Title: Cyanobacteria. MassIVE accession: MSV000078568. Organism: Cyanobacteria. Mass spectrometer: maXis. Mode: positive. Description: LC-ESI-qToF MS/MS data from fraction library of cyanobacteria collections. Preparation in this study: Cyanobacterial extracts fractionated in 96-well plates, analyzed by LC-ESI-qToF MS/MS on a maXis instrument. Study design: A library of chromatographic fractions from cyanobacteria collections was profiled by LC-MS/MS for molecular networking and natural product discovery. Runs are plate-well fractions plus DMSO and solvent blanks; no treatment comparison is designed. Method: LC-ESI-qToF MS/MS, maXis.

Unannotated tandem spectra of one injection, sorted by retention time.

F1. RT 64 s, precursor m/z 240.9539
98.0584 5
98.9747 5
116.9647 6
133.0814 6
162.9732 100
163.9710 12
164.1062 8
164.9687 6
173.9480 6
180.9833 33
182.1271 8
193.9811 8
196.1264 7
198.9929 7
203.1544 7
204.1113 7
207.1785 6
215.9178 7
223.1135 7
229.9773 6
238.9862 7
239.1370 6

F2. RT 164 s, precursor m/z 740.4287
311.2109 11
323.2314 12
327.2620 42
336.9745 10
337.2498 45
338.1516 11
338.2523 15
355.1241 10
355.2530 65
356.2610 21
394.1801 14
395.1901 14
397.1858 11
409.2434 11
420.2078 10
425.2206 10
438.2587 21
482.3546 57
483.3659 13
679.5087 100
680.5116 19
724.5219 10

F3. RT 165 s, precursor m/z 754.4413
216.0930 12
223.1757 13
224.1577 14
337.2480 48
338.1555 17
338.2498 18
340.1082 11
341.2755 14
369.2732 93
370.2739 20
371.2653 12
395.1799 13
411.2208 14
413.1920 20
454.1977 15
468.2363 11
485.1869 12
496.3687 75
497.3713 18
693.5235 100
694.5283 31
736.5331 22

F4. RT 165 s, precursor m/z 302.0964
118.0632 22
119.0873 20
150.0858 28
156.0659 22
158.8898 18
162.0502 24
171.0289 28
172.1298 25
174.0922 19
180.0973 28
190.0877 27
201.0892 18
208.0963 29
208.1388 18
210.0089 22
212.0756 19
262.0448 18
263.1185 22
284.1456 60
300.1061 18
300.1783 100
300.2729 27

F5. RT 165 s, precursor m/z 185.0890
87.0377 51
97.9669 67
112.0760 53
119.0460 48
120.0489 45
128.0456 50
128.0626 54
131.0986 43
134.9768 45
136.0749 42
144.9921 48
145.1091 43
153.0382 50
157.0442 45
159.0604 43
160.0484 100
162.0049 65
162.0479 50
163.0576 42
167.0503 48
168.1321 43
182.1269 60

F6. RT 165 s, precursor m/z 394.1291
133.0697 39
144.0831 41
147.0454 39
149.0242 100
158.0807 41
178.8923 38
192.0211 44
209.0008 39
226.1220 39
256.1423 40
279.1374 41
295.1578 39
306.1328 39
334.1461 39
338.0674 53
349.1701 53
352.1644 56
363.3754 42
375.1166 70
376.2313 52
391.1674 44
391.2151 42

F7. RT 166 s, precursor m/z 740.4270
100.1155 14
242.1735 28
310.1587 11
323.2305 19
327.2632 16
328.2659 10
337.2480 37
338.2497 22
355.2571 99
356.2531 20
394.1823 17
425.2252 10
426.2180 9
455.2094 12
482.3576 53
483.3599 21
582.4330 13
679.5076 100
680.5098 42
681.5136 12
722.5145 22
723.5130 10

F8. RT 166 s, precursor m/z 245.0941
98.0583 13
103.0549 12
109.0966 13
120.0532 14
120.0802 100
137.0626 12
145.0939 12
153.0695 18
154.0719 36
154.1232 19
157.1006 12
165.1118 14
167.1017 21
170.0986 14
172.1096 17
186.0738 14
201.1005 22
202.1317 13
203.1116 13
212.0697 12
217.1314 19
243.1450 18

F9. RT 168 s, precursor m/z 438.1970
118.0648 30
151.0725 56
154.0861 29
163.1138 56
164.1053 39
173.0911 46
182.1139 32
185.1138 53
198.0847 29
245.1436 36
248.1403 34
255.1442 36
266.1850 72
278.1356 55
325.0908 30
379.1788 51
397.1073 34
422.9868 33
435.2364 67
436.2316 50
436.2633 100
438.1998 34

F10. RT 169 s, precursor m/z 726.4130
100.1123 24
227.1710 12
313.2452 18
315.2188 11
323.2291 41
341.2409 40
342.2472 21
379.1812 11
382.2377 11
394.1826 51
411.2074 15
425.2226 28
440.3438 16
468.2193 21
468.3451 46
469.2296 12
469.3430 18
569.4084 13
665.4967 100
665.6324 15
666.4943 54
708.5031 17

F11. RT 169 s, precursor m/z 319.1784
138.0903 13
140.1080 23
142.0866 13
143.0036 13
143.0845 17
160.0359 13
160.1215 14
169.1208 38
179.1084 13
186.1470 25
202.9420 14
204.1597 42
214.1400 25
220.1575 18
227.1320 13
237.1353 12
255.1699 25
278.1389 19
301.2096 58
302.2148 27
304.1963 14
317.1941 100

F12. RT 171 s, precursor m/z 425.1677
105.0686 55
133.0652 30
137.0611 57
137.0957 30
147.9540 33
154.1241 30
157.0953 52
174.0948 36
179.0706 31
208.1277 30
213.0415 30
268.2425 30
283.1488 48
341.1970 45
379.1803 44
406.2180 32
407.2110 47
408.1814 30
408.2276 54
422.2086 35
423.1894 100
423.2600 43

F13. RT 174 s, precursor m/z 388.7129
114.1271 36
149.0938 22
154.1233 29
160.1360 27
171.0914 27
172.1298 57
175.0851 29
186.1453 26
197.1166 29
203.1149 31
226.0802 25
262.1479 27
298.1910 32
299.2026 23
344.2346 26
351.2495 23
358.2528 100
358.7562 25
369.2011 26
380.2693 33
386.2177 70
387.1834 29

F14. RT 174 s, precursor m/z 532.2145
99.0420 11
105.0328 10
188.1041 11
205.1728 10
241.1379 14
241.1595 25
251.1263 11
263.1024 11
266.1175 11
269.1167 10
283.1216 12
320.1014 12
339.6975 12
362.2059 11
395.6963 11
405.6811 11
408.9135 13
442.1699 12
444.1930 11
516.1973 12
529.1888 13
530.2670 100

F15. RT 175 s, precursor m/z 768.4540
100.1116 11
242.1739 10
327.2621 24
328.2648 13
337.2455 41
351.2633 13
355.2575 70
356.2639 10
369.2751 56
370.2780 11
408.2019 8
482.3566 41
483.3597 12
496.3729 20
612.4638 21
613.4739 10
679.5121 100
680.5082 30
693.5243 42
694.5270 15
707.5400 19
722.5144 15

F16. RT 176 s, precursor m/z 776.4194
114.1279 27
337.2507 30
379.1988 31
389.1937 26
391.2016 37
393.2201 41
408.1977 54
409.2125 35
423.1700 23
438.2554 24
574.3964 52
635.4073 80
636.4089 52
687.4800 25
693.5280 42
715.5040 100
716.5046 44
757.3574 28
758.5145 24
759.3679 37
760.3757 24
774.4227 36

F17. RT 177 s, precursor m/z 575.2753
109.0998 25
127.0340 16
154.1212 38
169.1190 21
172.1325 62
173.1341 16
186.1484 17
204.1557 44
214.0530 16
306.1665 29
354.1930 29
378.0944 16
379.1079 15
421.2015 14
448.1406 46
449.1449 25
539.3278 17
543.3288 15
555.2020 17
557.3403 100
558.3450 52
559.3460 19

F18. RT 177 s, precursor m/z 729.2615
158.0911 44
164.0707 37
170.0912 100
211.1055 63
215.1238 36
243.1127 82
274.0355 35
320.1115 48
366.1837 35
375.1675 35
392.2114 49
420.1873 36
421.1905 41
440.3367 34
446.2383 41
457.2078 40
468.3394 34
496.3651 37
665.4929 78
666.4907 63
711.3677 36
726.5209 45

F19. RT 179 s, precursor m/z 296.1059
119.0810 61
124.0431 60
146.1208 69
150.0504 70
153.0805 59
160.1305 58
163.1460 93
177.0957 63
178.1245 66
216.1364 58
218.1458 56
219.1020 69
230.1165 59
235.0046 100
235.0992 68
245.1095 66
249.1381 74
250.0686 69
261.1440 62
280.1140 78
281.1997 60
283.0478 66

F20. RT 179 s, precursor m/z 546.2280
154.1205 100
167.1073 33
200.0668 38
205.1581 38
223.0871 34
238.1077 32
255.0805 32
280.1563 33
306.1656 68
334.1070 35
340.1768 36
349.2404 34
381.1922 41
425.1586 32
458.2110 39
493.3035 32
502.2810 38
525.3142 42
526.3341 35
543.3244 52
544.2551 88
544.3116 81

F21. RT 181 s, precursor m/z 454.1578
142.0958 100
147.0795 63
175.1073 52
208.0990 74
219.1018 51
236.1635 64
254.1501 59
305.1652 56
307.1531 56
321.2492 57
326.2002 57
339.6540 64
397.2164 50
408.2184 59
413.1780 60
415.2120 50
419.1528 59
439.1632 62
451.2286 55
451.2777 68
452.2092 52
452.3153 92

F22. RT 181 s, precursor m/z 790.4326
297.1786 25
369.2712 26
386.2353 29
391.2090 38
393.2175 25
399.1940 50
419.2347 27
454.2187 30
461.2370 32
470.3059 37
512.2068 25
513.3162 30
575.3942 32
617.4013 24
645.3984 25
663.4362 27
701.4938 100
702.4963 33
703.5042 26
744.4979 94
745.4981 77
773.3931 28

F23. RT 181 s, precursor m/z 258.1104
109.0594 31
111.0863 30
133.0962 46
140.1069 100
153.0041 33
154.1284 34
163.0655 31
167.1110 38
168.0690 35
171.0865 31
173.0963 34
178.1217 36
194.9718 31
196.0847 46
197.1249 31
198.0343 32
219.1023 31
223.0750 35
236.0972 38
238.1405 32
256.1505 66
256.2610 31

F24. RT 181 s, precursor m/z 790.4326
211.0862 12
272.1745 13
273.1404 12
396.2434 12
419.2329 12
421.2102 12
437.2184 12
445.2093 13
449.2516 15
513.3075 12
516.2344 12
571.3663 12
617.3920 27
618.3989 12
663.4510 15
701.4881 100
702.4918 36
708.3741 12
744.4964 83
745.4985 72
746.5127 13
772.3959 15

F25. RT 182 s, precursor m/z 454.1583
99.0798 38
104.0625 43
119.0854 38
142.0972 100
147.1230 38
168.1016 39
181.1030 48
193.0817 42
194.1116 38
207.0921 38
223.1524 58
227.1230 55
236.1587 62
239.1465 40
351.1578 48
373.2071 52
379.1770 38
419.1653 48
424.6868 42
451.2917 72
452.1960 61
452.2715 64

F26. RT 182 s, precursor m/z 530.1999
131.0853 14
148.0754 14
150.0938 22
157.0371 16
170.0962 19
246.1572 15
271.1185 14
273.0549 14
314.2517 14
349.1919 17
350.2337 16
362.1880 20
363.2119 15
388.1814 14
420.1313 14
424.1881 14
487.2366 14
500.2591 17
502.2393 15
527.2966 16
528.2537 100
528.4311 18

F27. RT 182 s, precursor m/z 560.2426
120.0819 76
154.1087 38
164.0758 39
178.0448 60
186.0959 52
317.1493 40
325.1088 44
340.1530 40
359.1666 60
396.2791 41
424.2395 45
439.2176 47
442.2597 74
443.2517 41
504.2545 58
532.2899 50
544.2396 43
554.7102 39
557.2202 45
557.2701 62
558.3055 100
558.3521 91

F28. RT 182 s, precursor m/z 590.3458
100.1113 22
128.1061 100
133.1045 18
149.0989 15
156.1018 72
157.1060 20
163.1469 18
165.0866 18
210.1125 18
211.1362 15
219.1461 18
220.1310 37
241.1883 42
284.0730 13
350.2412 28
368.1874 19
445.2344 18
477.3430 24
512.1872 13
587.1401 13
588.2061 18
588.2936 21

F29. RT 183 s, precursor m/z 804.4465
114.1257 43
131.0889 21
154.1211 19
156.9898 19
203.0979 20
204.1542 20
307.1248 19
413.1836 48
416.2374 22
437.2509 19
554.7478 19
574.3948 51
575.3916 39
617.4064 96
618.4005 30
663.4477 34
664.4474 28
715.5119 77
716.5084 52
717.5271 31
758.5174 100
759.5204 46

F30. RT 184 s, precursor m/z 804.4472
325.1481 20
346.1533 21
380.6832 20
383.1446 23
393.2221 25
437.2585 26
450.1741 25
465.2153 20
475.3204 20
478.6665 20
498.2385 27
515.2374 21
574.3941 44
617.3957 50
618.3965 29
663.4318 45
715.5036 100
716.5096 34
741.3521 23
758.5184 78
759.5123 25
801.4651 31

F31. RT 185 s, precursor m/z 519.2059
131.0845 24
135.0796 20
139.0860 19
210.0929 21
214.1819 20
227.1253 25
271.1518 44
300.2013 19
315.1354 28
398.7464 22
430.2601 30
437.2456 20
456.2801 39
458.2950 23
474.2800 23
477.4788 22
504.3100 23
516.2550 100
516.7125 19
517.1628 41
517.2469 25
517.2751 57

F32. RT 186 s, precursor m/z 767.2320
242.1770 30
277.1901 27
337.2453 58
355.2539 44
356.2674 43
395.2394 21
414.1979 22
417.2227 29
436.2014 24
437.2375 27
450.1853 25
482.3561 34
483.3630 22
491.1859 22
636.2618 23
649.3524 23
679.5062 100
680.5108 25
748.3996 26
764.3765 23
765.4715 22
765.5914 21

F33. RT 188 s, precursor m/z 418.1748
97.0758 59
107.0923 64
153.0879 66
196.0654 72
213.1321 74
217.1595 60
223.1126 61
240.0520 63
285.1976 60
310.1456 69
338.1897 100
341.1704 60
357.1677 59
359.2061 67
369.6807 63
375.2072 80
397.2026 66
403.2620 85
415.0692 80
415.2191 89
416.2042 84
416.2382 98

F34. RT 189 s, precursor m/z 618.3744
100.1109 6
114.1270 100
115.1311 7
133.0999 6
146.1168 6
147.1021 8
150.0898 21
151.0921 5
269.2214 29
270.2231 11
285.1673 6
359.1687 12
373.1826 6
391.2096 6
417.2062 8
526.8502 7
573.3530 6
607.3794 6
615.3904 58
615.8887 46
616.2916 5
616.3939 46

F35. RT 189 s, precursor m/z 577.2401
157.0970 29
183.1033 43
201.1122 31
227.1244 50
245.1364 36
265.1465 33
271.1500 30
285.1676 77
286.1795 33
304.1790 29
315.1406 59
329.1954 29
359.1684 100
360.1650 40
373.1843 41
403.1956 29
417.2114 67
461.2285 30
494.5149 29
500.2639 44
575.3096 39
575.3564 30

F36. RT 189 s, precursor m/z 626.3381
114.1254 34
135.1253 20
150.0883 34
151.0929 24
203.0922 20
242.0909 20
294.2124 38
295.2176 27
372.2210 23
467.1901 100
468.2773 21
487.3211 27
494.2627 19
499.3495 19
526.2975 25
544.2920 27
554.3340 24
622.3587 32
622.4008 29
622.8937 28
623.3485 65
624.3482 35

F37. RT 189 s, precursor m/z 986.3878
215.1177 57
271.1138 33
299.2024 48
370.2101 42
420.1964 35
430.2487 33
453.2300 52
464.2604 36
478.2757 33
483.2467 33
500.2593 93
501.2671 46
503.1493 34
514.2740 100
515.2806 69
560.3181 47
626.4180 39
690.8406 34
793.4147 44
983.5377 38
983.7170 40
984.5482 40

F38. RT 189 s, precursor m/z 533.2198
187.1451 14
202.0642 14
215.0622 15
224.1253 13
227.1240 23
241.1423 30
259.1497 19
271.1443 20
285.1618 33
302.1752 18
303.1284 20
315.1386 43
329.1545 34
340.2573 15
359.1714 21
362.1834 18
373.1835 40
395.2380 17
417.2056 17
530.2709 100
531.2791 58
531.3841 17

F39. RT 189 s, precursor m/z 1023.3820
173.1304 15
236.1253 13
312.2690 16
366.2379 13
371.1702 15
422.1646 13
493.2665 15
500.2527 24
514.2737 46
516.2388 13
537.3037 13
542.2361 13
560.3179 18
602.2689 21
614.3408 15
626.3100 14
626.4199 22
627.4279 16
719.3359 13
959.5193 100
960.5202 56
961.5367 36

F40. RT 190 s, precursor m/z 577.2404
227.1280 43
241.1356 30
245.1349 27
271.1490 29
285.1660 55
315.1420 40
316.1483 26
329.1887 28
330.2019 35
359.1646 100
361.1858 29
373.1815 60
403.1872 74
417.2093 93
475.2792 28
500.2617 44
511.2415 27
513.2738 24
559.3211 27
574.3176 26
575.3057 44
575.3446 24

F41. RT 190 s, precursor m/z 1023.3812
498.2386 8
500.2608 8
501.2584 6
505.2197 6
514.2739 16
515.2707 16
530.2686 8
536.2764 8
546.3047 6
560.3132 10
590.3334 7
625.2996 8
626.4276 7
657.2244 8
719.3435 7
861.4592 6
873.4281 6
903.4615 7
908.4114 10
959.5159 100
960.5200 44
961.5258 12

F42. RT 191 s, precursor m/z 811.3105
114.1224 53
187.1069 70
213.1028 50
224.8556 62
233.0867 55
302.1832 54
337.2493 59
360.1970 54
369.2671 100
371.2121 74
393.2269 52
448.2578 57
464.3139 53
483.2556 70
513.2275 57
588.1814 52
609.2172 52
693.3613 83
712.4111 52
773.2545 51
804.4303 53
811.3084 55

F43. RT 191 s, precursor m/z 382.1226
107.0757 51
143.0868 49
154.1259 52
158.0835 50
159.0782 46
167.1097 45
194.1281 47
205.1131 45
206.0374 58
298.1895 49
301.1413 46
319.1519 75
325.6505 49
333.2234 46
333.2488 52
337.2416 73
353.0953 53
361.2967 50
366.2033 55
374.2814 47
379.2430 100
379.9729 51

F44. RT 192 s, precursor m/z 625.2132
146.0797 17
205.0960 20
221.1126 17
312.1658 18
319.1393 27
353.1663 22
376.1518 17
415.2065 19
467.1909 100
468.1963 50
477.2333 24
478.2528 28
527.2092 21
544.2961 48
576.7909 17
607.2914 27
609.3661 21
619.6929 19
621.4426 23
622.9025 62
623.3373 19
623.3857 21

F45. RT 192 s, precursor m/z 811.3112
265.0523 40
299.1540 39
308.1231 54
349.1892 54
351.1599 37
379.1123 39
380.1646 57
382.1659 61
417.2443 45
445.2549 39
454.1995 48
483.2578 63
512.2677 39
577.7518 41
609.1806 39
621.3047 100
622.3004 42
654.3503 46
666.3763 49
693.3600 46
711.3546 45
711.4076 38

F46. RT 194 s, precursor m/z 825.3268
370.1167 29
483.1810 40
493.1611 18
521.2229 18
707.2585 100
708.2670 35
709.2638 19

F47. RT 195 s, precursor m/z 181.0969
70.0636 6
93.0520 11
100.9908 14
103.0379 8
105.0516 12
107.0675 12
111.0123 6
112.0818 6
117.0454 6
119.0709 6
127.0573 7
135.0944 15
139.0569 6
145.0782 7
146.0809 6
153.0391 6
153.1006 6
163.0861 17
163.1262 5
164.0887 6
165.0981 6
181.0930 100

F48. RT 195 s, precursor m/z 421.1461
146.1145 34
164.0423 34
180.0740 68
204.0410 30
205.1260 63
236.0453 31
250.0770 56
251.1030 29
255.0339 32
255.0688 32
259.0786 49
264.0676 44
277.0736 41
278.0215 35
291.0800 29
312.0937 47
321.0964 41
362.1121 84
363.1400 31
364.1221 45
404.1846 39
419.1718 100

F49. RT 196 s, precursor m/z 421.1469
117.0313 12
176.0593 11
194.0062 11
205.0921 34
206.0956 22
240.0110 11
250.0337 22
259.0402 18
264.0292 23
321.0548 15
326.0264 16
353.0562 13
359.1041 10
362.0592 46
364.0701 19
371.0651 10
397.0023 12
402.1365 38
403.1760 11
404.0109 11
418.0944 13
419.1087 100

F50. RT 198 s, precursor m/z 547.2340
149.0498 18
150.0441 39
166.0711 22
168.0825 29
192.0779 34
195.9872 18
196.0679 24
201.0633 22
228.0572 18
241.0627 22
329.0534 30
354.1617 34
362.0723 20
373.0657 26
387.0753 24
494.1130 23
496.1086 17
544.1168 51
545.0435 18
545.1136 22
545.2343 100
547.2275 22

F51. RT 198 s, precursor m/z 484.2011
110.0267 21
114.0548 23
130.0469 36
134.0505 23
159.0636 27
180.0458 29
195.9757 27
209.9953 27
213.9850 28
227.9971 22
280.0019 25
338.9880 24
347.0857 31
355.1555 48
362.1107 22
382.0791 23
411.1839 48
411.6775 36
412.1748 28
455.6834 23
467.1499 30
482.1057 100

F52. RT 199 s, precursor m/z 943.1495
446.0388 8
484.1119 22
485.1178 9
594.9219 15
755.2299 8
775.9772 10
803.0356 10
847.0139 100
848.0166 42
849.0095 56
850.0104 22
882.9857 11
883.9828 9
884.9793 9
907.0127 48
908.0175 23
909.0128 19
910.0238 13
939.0179 17
939.3252 10
940.0161 15
941.2184 22

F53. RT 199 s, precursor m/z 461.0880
100.0803 23
142.0447 17
156.0497 21
160.0838 16
171.9528 41
187.9930 90
195.9802 77
206.9673 17
213.9861 34
241.1141 21
326.1392 24
334.0918 17
340.0197 54
349.0228 100
350.0234 21
351.1188 23
434.0213 22
434.1790 28
440.1415 16
443.0177 20
452.0074 18
453.0041 34

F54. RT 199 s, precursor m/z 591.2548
126.0275 25
161.0850 24
241.0639 64
259.0688 24
285.0800 36
299.0905 68
315.0426 37
329.0502 30
340.1643 22
343.1002 37
360.0510 27
373.0639 100
374.0634 31
417.0788 62
431.0901 68
432.0965 34
442.0866 25
454.1794 25
475.1060 25
530.1251 22
588.1651 39
589.1810 22

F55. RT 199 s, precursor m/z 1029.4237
264.0026 34
287.0804 33
376.0992 28
377.1069 38
386.0290 37
500.1305 35
506.1339 28
512.0995 36
515.1135 30
515.1288 40
523.1009 36
523.6119 35
524.1138 30
539.1113 37
637.7253 29
739.1525 29
853.2014 33
878.2488 31
882.1856 28
1010.2614 30
1025.1678 43
1027.1913 100

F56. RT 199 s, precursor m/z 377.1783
117.0338 21
137.0202 18
139.0730 23
146.9975 20
188.0294 20
193.0228 18
194.0272 21
195.0722 23
201.0185 23
215.0127 20
219.0218 33
229.0861 36
242.0804 20
243.0285 19
247.0978 30
251.9603 19
262.0893 19
296.9764 18
301.0494 19
317.1123 68
340.0873 22
375.0963 100

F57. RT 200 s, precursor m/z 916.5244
156.0534 100
157.0555 47
171.9512 21
187.9921 23
195.9794 26
213.1276 41
241.1126 34
313.1132 22
340.1475 22
354.1586 32
366.9312 25
384.9288 21
439.1984 27
453.1947 51
454.2012 28
482.8891 23
554.9235 22
566.2545 61
567.2502 23
584.0014 31
590.8943 21
887.2239 28

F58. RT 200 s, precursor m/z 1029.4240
213.0697 57
244.0754 64
335.9773 61
462.2124 57
482.1734 59
484.1967 56
498.2053 89
504.0886 63
513.1882 92
521.1898 100
526.1821 57
531.1454 59
544.1840 56
597.1663 68
619.3094 57
664.3381 61
936.2999 70
1009.3499 78
1025.3514 82
1026.3605 91
1027.1721 62
1027.3453 84

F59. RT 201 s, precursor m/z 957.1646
196.0088 8
484.1847 9
498.1692 8
498.2003 13
499.1973 8
594.9961 14
596.9908 8
861.1589 100
862.1611 53
863.1553 45
864.1592 21
865.1575 8
865.2209 7
897.1227 32
898.1354 8
899.1124 7
899.1415 8
900.1239 11
921.1656 26
922.1658 12
923.1708 16
953.4908 10

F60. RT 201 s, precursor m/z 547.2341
137.0723 21
184.1013 28
241.1023 90
255.1147 27
259.1155 23
273.0992 22
299.1363 38
329.1039 39
360.1369 20
362.1310 23
373.1225 100
374.1262 34
387.1356 26
387.1785 26
388.1465 22
431.1551 34
432.1563 19
514.1647 19
528.2046 21
544.1914 31
545.2053 42
545.3171 72

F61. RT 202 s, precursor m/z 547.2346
183.0972 25
188.0633 21
241.1400 68
255.1552 38
260.1518 26
271.1198 25
273.1631 23
299.1807 35
300.1891 32
315.1400 90
329.1551 100
330.1567 29
360.1892 30
373.1820 78
374.1876 56
383.1753 22
387.1953 21
431.2226 35
514.2657 25
544.2852 62
545.4011 44
547.2366 21

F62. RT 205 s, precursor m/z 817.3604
115.0858 12
134.0960 20
143.0818 16
159.1369 33
215.1253 14
243.1306 13
292.1678 11
343.1867 17
344.1867 15
355.2563 12
357.2008 85
358.2045 23
442.1523 12
470.2844 22
482.3556 15
529.2360 12
529.7372 17
541.3224 30
674.3681 19
675.3741 18
688.3873 100
689.3921 40

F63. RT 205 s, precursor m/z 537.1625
150.0899 100
170.1558 27
172.1393 25
180.0706 25
211.0945 24
216.9743 25
284.0699 39
284.1529 25
294.2118 28
304.1298 30
308.1253 55
346.1972 25
419.1750 25
421.0975 29
427.1949 25
471.2551 28
475.1631 36
527.2289 29
533.7594 35
534.2380 25
535.2570 27
535.3229 27
